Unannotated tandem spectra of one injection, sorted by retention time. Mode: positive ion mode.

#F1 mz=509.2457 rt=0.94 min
164.1085 , 0.467
196.1346 , 0.367
209.1273 , 0.775
212.1262 , 0.337
230.1396 , 1.000
239.1404 , 0.305
292.1662 , 0.646
320.1619 , 0.449
425.2042 , 0.729
426.1955 , 0.408

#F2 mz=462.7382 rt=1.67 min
86.0955 , 0.297
107.0477 , 0.361
136.0747 , 1.000
181.0984 , 0.321
187.1048 , 0.243
215.1368 , 0.560
279.1347 , 0.231
348.1469 , 0.229
382.1961 , 0.247
448.2220 , 0.233

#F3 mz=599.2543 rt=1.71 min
86.0933 , 0.142
188.0946 , 0.257
203.1012 , 1.000
285.1257 , 0.580
286.1212 , 0.220
297.1273 , 0.133
315.1323 , 0.243
333.1397 , 0.359
343.1257 , 0.249
351.1550 , 0.332

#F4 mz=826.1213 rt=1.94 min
146.0588 , 0.020
188.0704 , 0.307
189.0745 , 0.022
205.0973 , 0.141
540.0100 , 0.022
622.0288 , 1.000
623.0307 , 0.143

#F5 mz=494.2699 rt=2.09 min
150.0898 , 0.251
212.1304 , 0.260
216.1258 , 0.313
230.1376 , 1.000
248.1515 , 0.585
263.1755 , 0.506
275.1736 , 0.349
293.1858 , 0.279
311.1952 , 0.258
410.2323 , 0.392

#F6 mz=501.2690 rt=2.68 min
127.0856 , 0.201
136.0751 , 0.542
155.0811 , 0.380
169.1331 , 0.300
197.1280 , 0.282
215.1396 , 1.000
229.1542 , 0.508
272.1614 , 0.336
292.1296 , 0.319
421.1726 , 0.172

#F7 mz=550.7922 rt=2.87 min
136.0752 , 0.245
155.0814 , 0.127
183.1492 , 0.152
213.0875 , 0.121
217.1337 , 0.152
230.1135 , 1.000
235.1447 , 0.177
263.1369 , 0.105
337.2231 , 0.301
365.2190 , 0.234

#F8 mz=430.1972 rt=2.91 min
310.1611 , 0.365
316.1412 , 0.230
330.1413 , 0.109
366.1790 , 0.084
380.6636 , 1.000
381.1651 , 0.444
381.6690 , 0.095
407.1877 , 0.080
423.1942 , 0.091
430.1971 , 0.510

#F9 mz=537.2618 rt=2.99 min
136.0729 , 0.847
198.1128 , 0.578
216.1242 , 0.945
262.1084 , 0.616
313.1566 , 1.000
341.1515 , 0.553
343.1635 , 0.585
361.1733 , 0.861
495.2383 , 0.820
495.7347 , 0.526

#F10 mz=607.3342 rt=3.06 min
86.0957 , 0.117
136.0753 , 0.119
183.1490 , 0.146
185.1651 , 0.152
213.0871 , 0.120
213.1610 , 0.130
230.1136 , 1.000
231.1174 , 0.133
337.2222 , 0.323
365.2208 , 0.138

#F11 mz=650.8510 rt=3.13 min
173.1292 , 0.101
201.1234 , 0.202
230.1139 , 1.000
231.1159 , 0.101
245.1288 , 0.077
300.1923 , 0.242
337.2235 , 0.223
365.2197 , 0.203
594.3260 , 0.098
609.3393 , 0.083

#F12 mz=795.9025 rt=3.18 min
86.0957 , 0.290
87.0950 , 0.212
120.0814 , 0.350
187.0698 , 0.180
230.1143 , 0.373
644.0139 , 0.267
648.3623 , 0.177
729.9317 , 0.189
764.3762 , 0.219
795.8992 , 1.000

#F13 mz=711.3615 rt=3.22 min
86.0958 , 0.258
120.0781 , 0.203
226.1213 , 0.258
323.1715 , 0.323
331.1629 , 0.744
428.2138 , 1.000
429.2213 , 0.336
526.2655 , 0.185
599.3046 , 0.183
698.3850 , 0.214

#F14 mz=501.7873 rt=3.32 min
86.0955 , 0.361
136.0746 , 0.463
155.0815 , 0.331
185.1649 , 0.476
217.1322 , 0.268
229.1548 , 1.000
245.1316 , 0.323
286.1784 , 0.215
383.2316 , 0.353
399.2040 , 0.230

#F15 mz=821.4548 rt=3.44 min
110.0721 , 0.220
200.1370 , 0.533
227.1107 , 0.213
344.1815 , 0.373
360.1930 , 1.000
386.2430 , 0.199
525.2668 , 0.202
707.3937 , 0.832
707.8887 , 0.336
708.4026 , 0.396

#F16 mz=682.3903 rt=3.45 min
230.1547 , 0.102
263.1394 , 0.435
296.1980 , 0.095
340.1595 , 0.264
341.1674 , 0.090
360.1916 , 1.000
361.1968 , 0.236
396.2755 , 0.089
550.2877 , 0.094
679.3700 , 0.118

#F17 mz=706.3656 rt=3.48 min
200.1387 , 0.441
230.1119 , 1.000
337.2253 , 0.333
365.2200 , 0.678
383.2335 , 0.652
399.2053 , 0.295
411.2271 , 0.673
594.3298 , 0.285
609.3374 , 0.372
644.0159 , 0.467

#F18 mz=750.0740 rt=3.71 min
101.0745 , 0.192
183.1150 , 0.226
200.1380 , 0.298
228.1341 , 0.175
245.1130 , 1.000
246.1099 , 0.266
583.3222 , 0.518
584.3268 , 0.182
638.3519 , 0.188
671.6901 , 0.184

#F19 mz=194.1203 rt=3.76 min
84.9581 , 0.064
96.0792 , 0.078
98.0607 , 0.063
107.0488 , 0.269
109.0500 , 0.078
134.9188 , 0.086
135.0446 , 1.000
151.0430 , 0.111
154.0752 , 0.083
192.0590 , 0.078

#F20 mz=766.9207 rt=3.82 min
227.1008 , 0.331
344.1814 , 0.462
345.1863 , 0.453
409.2075 , 1.000
480.2819 , 0.333
508.2802 , 0.512
509.2808 , 0.232
583.3246 , 0.772
596.5942 , 0.260
607.3450 , 0.249

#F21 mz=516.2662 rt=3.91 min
86.0975 , 0.108
201.1355 , 0.121
214.9223 , 0.128
217.1595 , 0.162
233.1917 , 1.000
262.9174 , 0.117
286.0832 , 0.117
304.1240 , 0.130
316.9430 , 0.119
396.1066 , 0.121

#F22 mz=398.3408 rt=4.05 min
115.9601 , 0.134
130.9990 , 0.071
148.8275 , 0.098
155.0265 , 0.074
204.9494 , 0.076
220.9293 , 0.132
310.0273 , 0.071
332.1174 , 0.080
376.8910 , 0.074
398.3428 , 1.000

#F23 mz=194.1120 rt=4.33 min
79.0514 , 0.069
107.0484 , 0.781
109.0116 , 0.069
130.0824 , 0.073
135.0443 , 1.000
136.0485 , 0.113
150.1084 , 0.086
172.9535 , 0.077
185.0359 , 0.081
190.9459 , 0.086

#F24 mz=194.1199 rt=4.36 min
81.0709 , 0.097
98.9812 , 0.066
107.0489 , 0.606
108.0532 , 0.067
115.9701 , 0.074
125.0819 , 0.074
135.0428 , 1.000
136.0488 , 0.072
184.9435 , 0.069
194.1203 , 0.129

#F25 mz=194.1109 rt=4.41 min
84.9594 , 0.113
98.0293 , 0.069
103.0224 , 0.053
107.0485 , 0.188
119.0835 , 0.052
125.1079 , 0.053
135.0432 , 1.000
136.1067 , 0.066
149.0108 , 0.062
149.0828 , 0.071

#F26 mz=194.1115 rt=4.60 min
77.0366 , 0.059
107.0483 , 0.268
108.0504 , 0.080
117.9639 , 0.057
118.0418 , 0.055
124.0047 , 0.064
126.0214 , 0.065
135.0429 , 1.000
152.0683 , 0.116
179.9655 , 0.067

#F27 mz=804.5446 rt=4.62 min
136.0732 , 0.162
267.0254 , 0.132
330.9232 , 0.117
472.2386 , 0.124
532.0234 , 0.119
550.8048 , 0.142
554.1078 , 0.119
644.0153 , 0.129
654.3923 , 0.170
804.5413 , 1.000

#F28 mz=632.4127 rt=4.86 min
337.2533 , 0.054
355.2638 , 1.000
356.2683 , 0.267
373.2752 , 0.189
374.2775 , 0.053
431.2782 , 0.103
447.2404 , 0.149
465.2535 , 0.266
466.2576 , 0.054
483.2649 , 0.057

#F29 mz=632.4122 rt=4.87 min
355.2635 , 1.000
356.2669 , 0.263
373.2741 , 0.262
374.2773 , 0.061
431.2774 , 0.088
447.2444 , 0.127
448.2461 , 0.053
465.2526 , 0.281
466.2566 , 0.062
483.2631 , 0.068

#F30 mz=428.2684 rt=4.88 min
145.1011 , 0.036
147.1172 , 0.039
159.1160 , 0.051
199.1494 , 0.054
213.1636 , 0.049
245.1551 , 0.067
355.2639 , 1.000
356.2663 , 0.269
393.2081 , 0.033
411.2200 , 0.042

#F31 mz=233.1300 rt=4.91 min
93.0658 , 0.285
95.0839 , 0.192
105.0712 , 0.187
115.9575 , 0.158
155.0637 , 0.158
170.0952 , 0.153
206.1151 , 0.490
215.0558 , 0.161
215.1155 , 0.192
224.1247 , 1.000

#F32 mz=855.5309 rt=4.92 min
355.2589 , 0.121
431.2718 , 0.121
447.2463 , 0.376
453.2587 , 0.106
465.2534 , 0.529
466.2519 , 0.093
483.2633 , 0.124
661.3695 , 0.062
839.5842 , 0.058
855.5306 , 1.000

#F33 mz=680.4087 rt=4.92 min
337.2527 , 0.090
355.2615 , 1.000
356.2643 , 0.239
373.2752 , 0.236
374.2780 , 0.110
431.2792 , 0.055
437.2704 , 0.090
465.2460 , 0.163
623.4125 , 0.087
651.3854 , 0.079

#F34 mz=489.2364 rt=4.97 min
80.9450 , 0.337
82.9442 , 0.248
393.2064 , 0.137
411.2165 , 0.198
429.2265 , 0.198
431.2769 , 0.608
433.2358 , 0.198
447.2417 , 0.503
453.2440 , 0.203
465.2510 , 1.000

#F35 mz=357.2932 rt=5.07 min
107.0852 , 0.186
109.1032 , 0.188
121.0989 , 0.292
135.1214 , 0.257
147.1185 , 0.230
161.1332 , 0.193
175.1500 , 0.196
215.1779 , 0.267
248.1049 , 0.163
355.2626 , 1.000

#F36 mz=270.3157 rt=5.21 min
102.1255 , 0.074
135.0819 , 0.078
169.0106 , 0.076
177.0567 , 0.078
186.2210 , 0.622
221.0120 , 0.071
231.0739 , 0.071
250.1844 , 0.082
253.1354 , 0.084
270.3176 , 1.000

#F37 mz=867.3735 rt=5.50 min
364.9464 , 0.022
416.8750 , 0.029
438.1982 , 0.029
453.0553 , 0.026
453.1688 , 1.000
454.1712 , 0.144
455.1624 , 0.157
493.1567 , 0.024
722.5180 , 0.027
780.3029 , 0.024

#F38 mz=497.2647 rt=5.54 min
83.0599 , 0.476
158.9668 , 0.208
161.0158 , 0.092
277.0797 , 0.200
395.2518 , 0.094
430.9979 , 0.088
437.0586 , 0.092
437.1917 , 1.000
438.2012 , 0.312
453.2395 , 0.114

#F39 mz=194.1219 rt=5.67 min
84.9604 , 0.069
98.0587 , 0.116
105.0669 , 0.071
107.0496 , 0.812
135.0433 , 1.000
135.1051 , 0.079
136.0454 , 0.343
150.9382 , 0.066
151.0998 , 0.083
170.9527 , 0.081

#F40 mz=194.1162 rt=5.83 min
100.9304 , 0.070
107.0485 , 1.000
116.9495 , 0.107
123.0898 , 0.091
134.9429 , 0.107
135.0428 , 0.854
137.0977 , 0.130
147.0005 , 0.132
152.8743 , 0.091
165.0651 , 0.097

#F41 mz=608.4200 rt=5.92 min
215.1797 , 0.043
357.2787 , 1.000
358.2817 , 0.271
359.2824 , 0.046
412.2711 , 0.052
412.7745 , 0.043
431.2480 , 0.116
449.2563 , 0.204
450.2589 , 0.085
467.2683 , 0.149

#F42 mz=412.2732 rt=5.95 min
133.0994 , 0.050
147.1171 , 0.112
201.1644 , 0.065
221.1533 , 0.052
229.1954 , 0.058
247.1667 , 0.052
275.2046 , 0.068
357.2784 , 1.000
358.2832 , 0.246
395.2262 , 0.095

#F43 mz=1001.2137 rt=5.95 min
357.2794 , 0.164
358.2879 , 0.039
599.4116 , 0.034
608.4200 , 1.000
608.9230 , 0.872
609.4247 , 0.403
609.9250 , 0.063
610.4273 , 0.053
610.9277 , 0.039
823.5416 , 0.059

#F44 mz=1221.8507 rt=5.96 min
437.2637 , 0.686
438.2666 , 0.180
823.5408 , 0.078
824.5421 , 0.237
825.5453 , 0.262
826.5480 , 0.060
827.5486 , 0.049
829.5573 , 1.000
830.5596 , 0.487
831.5635 , 0.139

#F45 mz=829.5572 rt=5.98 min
416.2854 , 0.065
435.2382 , 0.028
437.1950 , 0.207
437.2632 , 1.000
438.1952 , 0.065
438.2659 , 0.244
439.2644 , 0.044
627.3995 , 0.030
757.5085 , 0.034
829.5472 , 0.117

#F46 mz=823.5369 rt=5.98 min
415.2730 , 0.136
437.2628 , 0.218
449.2549 , 0.167
450.2566 , 0.064
467.2548 , 0.099
627.3900 , 0.336
627.8940 , 0.091
628.4111 , 0.059
628.8989 , 0.079
823.5432 , 1.000

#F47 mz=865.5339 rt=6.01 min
82.9427 , 0.109
110.0711 , 0.104
117.9568 , 0.100
268.9553 , 0.109
437.2546 , 0.285
467.8731 , 0.109
473.2389 , 1.000
474.2416 , 0.302
475.2415 , 0.542
744.8981 , 0.109

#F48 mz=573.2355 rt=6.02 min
177.1272 , 0.090
266.8982 , 0.116
433.2397 , 0.082
437.2663 , 1.000
438.2690 , 0.130
449.2579 , 0.152
455.2935 , 0.128
505.2549 , 0.140
506.2580 , 0.086
531.1829 , 0.084

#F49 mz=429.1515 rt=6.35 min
90.9755 , 0.325
158.9638 , 0.141
200.9475 , 0.072
226.9584 , 0.065
311.2951 , 1.000
312.2838 , 0.120
331.2054 , 0.076
369.1028 , 0.067
389.1536 , 0.083
427.2850 , 0.081

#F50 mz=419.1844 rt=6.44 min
80.9465 , 0.109
82.9433 , 0.098
83.0594 , 0.066
125.0562 , 0.076
146.9809 , 0.142
169.0550 , 0.073
215.0373 , 0.070
323.1386 , 0.068
359.2465 , 0.085
419.1820 , 1.000

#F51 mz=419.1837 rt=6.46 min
146.9782 , 0.105
158.9692 , 0.100
169.0484 , 0.056
184.8927 , 0.047
196.1063 , 0.059
209.1333 , 0.046
321.1430 , 0.092
374.2969 , 0.047
402.2439 , 0.065
419.1818 , 1.000

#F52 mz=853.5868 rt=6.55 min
158.9653 , 0.187
216.0906 , 0.110
242.8434 , 0.120
310.9259 , 0.227
378.9073 , 0.182
418.2233 , 0.110
540.8389 , 0.174
601.8401 , 0.112
753.9567 , 0.112
853.5947 , 1.000

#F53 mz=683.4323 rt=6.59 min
85.0989 , 0.068
116.9961 , 0.070
167.0546 , 0.083
199.0900 , 0.073
200.9544 , 0.068
226.8873 , 0.091
239.0989 , 0.075
268.1545 , 0.083
617.0092 , 0.096
683.4302 , 1.000

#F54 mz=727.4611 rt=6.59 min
221.1159 , 0.087
231.1118 , 0.075
319.9172 , 0.074
320.8632 , 0.134
389.8423 , 0.139
507.1927 , 0.072
685.4236 , 0.087
724.6401 , 0.082
725.3611 , 0.107
727.4626 , 1.000

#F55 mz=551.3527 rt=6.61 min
86.1012 , 0.044
90.9754 , 0.045
139.1160 , 0.045
184.8930 , 0.040
307.1946 , 0.037
345.2385 , 0.051
346.7971 , 0.039
438.2586 , 0.102
548.3162 , 0.043
551.3541 , 1.000

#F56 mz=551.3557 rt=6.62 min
86.0963 , 0.051
156.0759 , 0.053
194.0839 , 0.069
281.1414 , 0.052
326.2071 , 0.054
411.2378 , 0.048
487.2692 , 0.052
547.6949 , 0.052
548.3148 , 0.070
551.3530 , 1.000

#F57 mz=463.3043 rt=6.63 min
90.9745 , 0.088
175.0745 , 0.082
184.8950 , 0.159
197.1253 , 0.151
203.0604 , 0.086
389.2384 , 0.084
393.2015 , 0.082
398.0932 , 0.092
460.3241 , 0.086
463.3067 , 1.000

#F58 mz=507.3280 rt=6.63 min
137.0959 , 0.078
141.0520 , 0.113
185.8858 , 0.110
186.8868 , 0.067
214.1155 , 0.079
321.1802 , 0.074
403.1953 , 0.093
436.2315 , 0.101
505.3175 , 0.110
507.3277 , 1.000

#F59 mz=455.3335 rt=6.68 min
90.9647 , 0.037
138.9733 , 0.045
139.0748 , 0.046
184.8909 , 0.205
217.1556 , 0.039
218.9308 , 0.053
228.2351 , 0.042
265.1712 , 0.044
452.2180 , 0.037
455.3352 , 1.000

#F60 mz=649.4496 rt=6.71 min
174.9431 , 0.088
184.8875 , 0.096
243.8477 , 0.120
245.1236 , 0.110
252.8743 , 0.101
304.8508 , 0.068
310.9286 , 0.115
340.3964 , 0.083
396.2701 , 0.078
649.4467 , 1.000

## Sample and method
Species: Cutibacterium acnes
Instrument: maXis
Sample: time: 72 h anaerobic incubation; material: bacterial culture; strain: Propionibacterium acnes HL078PA1; medium: reinforced clostridial medium with bile salts; extract: methanol; method: polar C18 reverse phase, positive ESI, maXis Q-ToF
Title: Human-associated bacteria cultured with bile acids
